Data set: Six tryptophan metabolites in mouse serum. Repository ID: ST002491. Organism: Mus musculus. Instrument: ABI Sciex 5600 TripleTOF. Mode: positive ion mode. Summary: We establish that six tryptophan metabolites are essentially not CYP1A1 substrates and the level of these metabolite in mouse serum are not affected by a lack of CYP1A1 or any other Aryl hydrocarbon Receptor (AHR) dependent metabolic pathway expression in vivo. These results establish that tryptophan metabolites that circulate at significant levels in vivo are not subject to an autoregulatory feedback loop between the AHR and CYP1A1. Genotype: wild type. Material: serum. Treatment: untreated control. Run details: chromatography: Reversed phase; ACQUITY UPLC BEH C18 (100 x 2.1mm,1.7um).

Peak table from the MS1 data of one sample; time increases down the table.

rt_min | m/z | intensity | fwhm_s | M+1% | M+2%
11.37 | 97.9993 | 1.3e2 | 14 | - | -
11.37 | 265.1776 | 1.2e2 | 12 | - | -
11.37 | 108.9612 | 1.2e2 | 14 | - | -
11.41 | 390.2536 | 2.2e2 | 40 | - | -
11.41 | 223.1329 | 2.2e2 | 21 | - | -
11.41 | 599.4359 | 1.8e2 | 12 | - | -
11.41 | 173.0783 | 1.7e2 | 17 | - | -
11.41 | 239.0888 | 1.5e2 | 14 | - | -
11.41 | 553.3563 | 1.5e2 | 14 | - | -
11.41 | 360.2084 | 1.5e2 | 14 | - | -
11.45 | 241.1419 | 1.6e2 | 17 | - | -
11.45 | 138.9776 | 1.2e2 | 17 | - | -
11.48 | 128.9507 | 3.8e2 | 90 | - | -
11.48 | 674.2326 | 3.3e2 | 10 | - | -
11.52 | 383.2058 | 1.9e2 | 17 | - | -
11.52 | 221.1524 | 1.7e2 | 19 | - | -
11.60 | 343.2636 | 1.8e3 | 7 | - | -
11.60 | 429.2597 | 1.2e3 | 10 | - | -
11.60 | 371.2586 | 1.2e3 | 12 | - | -
11.60 | 935.4381 | 7.1e2 | 14 | - | -
11.60 | 354.2517 | 5.0e2 | 19 | - | -
11.60 | 390.2717 | 4.6e2 | 10 | - | -
11.64 | 878.2071 | 1.9e3 | 12 | - | -
11.64 | 935.3364 | 4.4e2 | 10 | - | -
11.68 | 936.4588 | 4.1e2 | 19 | - | -
11.68 | 468.3278 | 3.3e2 | 19 | - | -
11.72 | 339.1778 | 1.2e3 | 7 | - | -
11.72 | 673.2275 | 1.1e3 | 21 | - | -
11.72 | 240.1588 | 8.3e2 | 14 | - | -
11.72 | 956.6563 | 6.9e2 | 7 | - | -
11.72 | 335.1249 | 6.7e2 | 14 | - | -
11.72 | 366.1402 | 5.8e2 | 19 | - | -
11.72 | 275.1262 | 5.4e2 | 12 | - | -
11.72 | 211.0943 | 3.7e2 | 90 | - | -
11.72 | 413.2644 | 3.2e2 | 33 | - | -
11.76 | 181.0859 | 1.8e3 | 7 | - | -
11.76 | 409.2791 | 7.0e2 | 33 | - | -
11.76 | 445.2764 | 5.3e2 | 52 | - | -
11.76 | 253.1803 | 3.9e2 | 14 | - | -
11.76 | 145.9292 | 2.6e2 | 36 | - | -
11.76 | 503.3122 | 2.5e2 | 43 | - | -
11.80 | 268.1881 | 1.2e3 | 12 | - | -
11.80 | 219.1377 | 1.1e3 | 7 | - | -
11.84 | 211.1696 | 1.2e3 | 12 | - | -
11.84 | 193.1582 | 7.3e2 | 12 | - | -
11.84 | 279.1806 | 4.3e2 | 19 | - | -
11.84 | 273.2523 | 4.1e2 | 10 | - | -
11.84 | 175.1476 | 4.0e2 | 12 | - | -
11.84 | 504.3226 | 2.1e2 | 21 | - | -
11.88 | 283.1727 | 1.4e3 | 12 | - | -
11.88 | 158.1538 | 1.3e3 | 10 | - | -
11.88 | 266.1487 | 3.3e2 | 10 | - | -
11.88 | 311.1810 | 3.2e2 | 26 | - | -
11.88 | 81.9369 | 1.6e2 | 19 | - | -
11.92 | 498.3286 | 4.1e2 | 17 | - | -
11.92 | 209.1528 | 3.8e2 | 10 | - | -
11.92 | 253.1429 | 3.1e2 | 17 | - | -
11.92 | 72.9368 | 2.5e2 | 24 | - | -
11.92 | 258.8863 | 2.4e2 | 38 | - | -
11.92 | 558.4192 | 2.4e2 | 33 | - | -
11.96 | 490.3106 | 3.2e2 | 14 | - | -
11.96 | 553.3573 | 2.0e2 | 14 | - | -
12.00 | 255.1591 | 1.6e3 | 10 | - | -
12.00 | 237.1486 | 1.6e3 | 12 | - | -
12.00 | 277.1414 | 1.2e3 | 26 | - | -
12.04 | 279.1562 | 6.5e2 | 26 | - | -
12.04 | 223.1691 | 5.2e2 | 12 | - | -
12.04 | 427.2089 | 4.0e2 | 24 | - | -
12.08 | 699.4849 | 3.4e2 | 26 | - | -
12.08 | 465.3189 | 2.9e2 | 24 | - | -
12.08 | 225.1478 | 2.9e2 | 12 | - | -
12.08 | 55.9341 | 2.8e2 | 93 | - | -
12.08 | 485.3531 | 2.0e2 | 10 | - | -
12.12 | 227.1667 | 8.9e2 | 17 | - | -
12.12 | 410.2790 | 8.7e2 | 10 | - | -
12.12 | 221.1526 | 7.3e2 | 45 | - | -
12.12 | 600.4327 | 6.5e2 | 40 | - | -
12.12 | 627.4267 | 6.3e2 | 10 | - | -
12.12 | 526.3627 | 4.8e2 | 7 | - | -
12.12 | 197.0784 | 4.4e2 | 102 | - | -
12.12 | 556.3679 | 3.8e2 | 24 | - | -
12.12 | 110.0082 | 3.4e2 | 71 | - | -
12.12 | 118.0859 | 3.3e2 | 93 | - | -
12.12 | 163.0775 | 3.2e2 | 24 | - | -
12.12 | 233.1148 | 3.1e2 | 71 | - | -
12.12 | 642.4506 | 2.6e2 | 7 | - | -
12.12 | 437.2341 | 1.9e2 | 21 | - | -
12.12 | 78.9989 | 1.8e2 | 24 | - | -
12.16 | 342.2636 | 1.1e3 | 10 | - | -
12.16 | 261.1450 | 8.7e2 | 7 | - | -
12.16 | 267.1571 | 6.1e2 | 24 | - | -
12.16 | 239.1630 | 5.6e2 | 43 | - | -
12.16 | 517.2996 | 4.1e2 | 17 | - | -
12.16 | 388.2436 | 3.8e2 | 40 | - | -
12.16 | 445.2410 | 3.6e2 | 33 | - | -
12.16 | 99.9696 | 1.8e2 | 24 | - | -
12.20 | 569.3884 | 5.4e2 | 59 | - | -
12.20 | 520.3395 | 4.7e2 | 29 | - | -
12.20 | 310.2248 | 3.8e2 | 19 | - | -
12.20 | 271.1171 | 3.2e2 | 40 | - | -
